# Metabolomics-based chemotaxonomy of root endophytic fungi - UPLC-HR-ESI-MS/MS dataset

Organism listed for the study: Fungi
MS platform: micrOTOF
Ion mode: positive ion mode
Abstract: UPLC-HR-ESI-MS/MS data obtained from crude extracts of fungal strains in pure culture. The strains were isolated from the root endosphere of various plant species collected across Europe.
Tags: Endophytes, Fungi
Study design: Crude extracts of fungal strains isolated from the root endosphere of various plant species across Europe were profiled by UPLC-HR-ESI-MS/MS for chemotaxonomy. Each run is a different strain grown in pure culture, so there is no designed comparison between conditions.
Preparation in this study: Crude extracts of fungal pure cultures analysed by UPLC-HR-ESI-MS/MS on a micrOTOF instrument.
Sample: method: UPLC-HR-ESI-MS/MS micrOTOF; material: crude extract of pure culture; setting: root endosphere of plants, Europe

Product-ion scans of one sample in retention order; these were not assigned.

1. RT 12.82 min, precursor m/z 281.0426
Mass: 149.0306 214.0479 267.0390
RelativeIntensity: 100 59 49

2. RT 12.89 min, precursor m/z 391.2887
Mass: 97.0606 97.0669 107.0865 143.0749 157.0992 171.1139 173.0885 187.1150 195.1130 199.1345 209.1333 235.1432 249.1557 250.1591 251.1546 253.1514 268.1715 293.1909 333.2061 334.2154
RelativeIntensity: 41 46 41 27 48 34 26 31 42 27 30 26 64 58 33 55 63 25 100 83

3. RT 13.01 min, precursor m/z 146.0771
Mass: 125.0969
RelativeIntensity: 100

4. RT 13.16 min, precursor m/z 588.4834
Mass: 99.0795 99.0858 102.1178 102.1243 102.1307 104.1106 122.0050 122.0121 124.0832 124.0903 125.1254 125.1325 160.0661 160.0741 160.0822 178.0704 178.0789 178.0873 178.0958 178.1043 178.1128 178.1212 179.1228 179.1313 216.0876 220.1678 241.1510 267.1947 267.2051 281.2655 299.1805 308.2785 339.3085 411.6613 411.6870 411.7643
RelativeIntensity: 39 30 33 65 58 29 28 28 27 26 29 27 36 42 25 47 75 71 56 52 43 30 36 25 27 29 36 29 31 32 28 29 26 100 88 56

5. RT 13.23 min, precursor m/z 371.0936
Mass: 102.1243 109.0937 110.1043 135.0546 135.1063 137.0547 150.0402 175.0661 195.0775 214.2059 247.1947 284.9951 301.0729
RelativeIntensity: 100 29 33 28 20 36 39 32 28 26 43 57 25

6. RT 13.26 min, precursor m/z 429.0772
Mass: 95.0812 95.0873 95.0935 97.0606 97.0669 110.1176 131.0767 131.0840 131.0912 133.0839 133.0912 133.0985 135.1063 135.1137 135.1210 137.1216 137.1291 137.1365 137.1440 145.0951 145.1027 189.1447 189.1534 189.1621 189.1709 203.0974 203.1064 313.2494 313.2607 328.2972 411.3263 411.3392 411.3521 411.6613 411.6870 411.7643
RelativeIntensity: 44 64 44 44 34 30 48 59 44 32 37 34 34 70 63 33 60 69 48 44 44 31 44 47 40 37 34 35 36 31 48 65 55 100 74 48

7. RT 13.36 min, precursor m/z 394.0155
Mass: 95.0750 95.0812 95.0873 95.0935 96.0808 96.0870 105.0653 119.0835 131.0840 169.0928 173.0885 181.1003 185.1222 195.1130 197.1231 199.1434 209.1241 211.1402 225.1525 251.1747 268.1819 269.1812
RelativeIntensity: 47 96 100 53 45 44 39 70 73 38 58 55 81 43 79 60 85 39 44 61 55 55

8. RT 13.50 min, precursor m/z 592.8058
Mass: 97.0919 97.0982 99.0289 102.1243 151.0376 151.0454 159.1033 159.1113 164.1333 175.0745 177.0971 229.0574 229.0670 239.0844 257.2197 257.2299 259.0666 259.0768 273.8801 280.2333 280.2439 313.2157 377.2837 377.2960 377.3083 377.3207 378.2835 378.2959 378.3083 378.3206 378.3329 395.3073 411.6613 411.6870 411.7643 503.3351
RelativeIntensity: 27 21 23 26 28 27 26 28 25 22 29 26 21 26 31 29 29 32 26 25 29 22 32 38 41 34 29 49 51 38 31 25 71 100 71 23

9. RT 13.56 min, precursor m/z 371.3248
Mass: 107.0865 136.0751 147.0524 225.0287 250.9634 256.2529 266.9975 281.0419 282.0329 284.9951 299.0597 301.0399
RelativeIntensity: 44 33 41 30 27 37 100 33 33 49 30 30

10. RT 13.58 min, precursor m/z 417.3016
Mass: 108.0944 149.0228 149.1236 158.0955 159.0793 159.1193 160.1223 172.1206 177.0886 203.0611 206.0860 272.9770 378.2959 379.3590 411.6613 411.6870 411.7386 411.7643 414.3200
RelativeIntensity: 20 34 64 33 27 46 33 19 26 28 22 33 29 30 100 88 21 50 25

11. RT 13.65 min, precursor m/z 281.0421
Mass: 107.0799 131.0912 149.0228 211.1772
RelativeIntensity: 100 54 97 82

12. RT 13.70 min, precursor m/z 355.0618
Mass: 102.1243 155.9472 229.0959 311.3526 312.8673
RelativeIntensity: 100 10 14 23 10

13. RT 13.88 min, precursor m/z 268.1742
Mass: 98.9784 98.9847 98.9910 124.1115 131.0839 158.0716 184.1298 235.8547
RelativeIntensity: 66 76 41 83 97 100 76 34

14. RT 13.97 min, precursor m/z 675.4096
Mass: 96.0932 102.1242 119.0835 134.0895 152.0226 173.1219 207.0262 295.1952 411.6612 411.6870 411.7643 473.4845 590.4330 641.8938 649.8510 649.9805 672.4676 675.4023
RelativeIntensity: 33 44 94 53 32 35 38 41 100 91 59 33 32 32 73 45 56 95
